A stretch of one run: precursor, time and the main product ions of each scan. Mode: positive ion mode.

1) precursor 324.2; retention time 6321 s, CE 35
	268.2/100
	303.6/5
	305.8/3
	212.0/2
	294.9/2
	315.1/1
	309.2/1

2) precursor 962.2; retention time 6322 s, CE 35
	510.9/100

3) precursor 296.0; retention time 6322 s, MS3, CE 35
	199.9/100
	278.0/50
	187.9/45
	173.9/36
	184.0/30
	235.8/12
	206.0/8
	191.9/7
	230.0/7
	237.1/7
	170.0/5
	200.5/3
	125.7/3
	201.8/2
	186.6/2
	247.8/2
	203.9/2
	219.0/1

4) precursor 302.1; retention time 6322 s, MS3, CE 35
	234.0/100
	284.0/97
	197.8/68
	170.0/53
	200.0/46
	215.9/31
	221.0/28
	195.7/24
	253.8/21
	186.0/19
	223.8/15
	187.8/10
	236.0/6
	266.1/6

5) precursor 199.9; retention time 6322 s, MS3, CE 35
	181.9/100
	87.9/6
	189.6/3
	135.9/2
	171.7/1
	131.7/1
	156.0/1

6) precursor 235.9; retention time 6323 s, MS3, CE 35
	169.7/100
	155.0/68
	199.9/64
	192.2/57
	187.8/39
	121.0/11

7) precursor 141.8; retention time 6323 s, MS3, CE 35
	97.9/100
	113.9/2

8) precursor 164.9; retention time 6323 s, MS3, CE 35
	147.0/100
	145.8/9
	129.2/8

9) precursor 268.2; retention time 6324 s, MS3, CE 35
	212.1/100
	252.3/4
	166.1/2

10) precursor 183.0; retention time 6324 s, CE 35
	141.9/100
	165.0/9
	146.8/4
	159.8/3
	138.9/2

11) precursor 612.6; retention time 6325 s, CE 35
	539.7/100
	355.2/65
	602.4/52
	537.8/51
	553.3/36
	538.7/29
	568.3/28
	603.6/24
	482.5/24
	588.3/20
	589.9/17
	549.5/16
	356.1/12
	481.7/11
	584.8/10
	530.7/10
	221.1/9
	594.8/6
	548.6/6
	598.9/5
	593.7/5

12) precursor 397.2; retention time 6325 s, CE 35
	356.0/100
	310.2/33
	356.9/12
	373.9/8
	388.0/5
	378.4/5
	366.7/3
	268.3/2
	239.2/2
	376.5/2
	337.4/2
	155.6/2
	351.0/2
	295.1/2
	379.4/1
	266.4/1
	383.4/1
	181.3/1

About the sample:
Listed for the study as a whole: food metagenome, blank sample
MS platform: LTQ-FT (Thermo Fisher Scientific)
This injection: organism: food metagenome; food: Pork hum
Data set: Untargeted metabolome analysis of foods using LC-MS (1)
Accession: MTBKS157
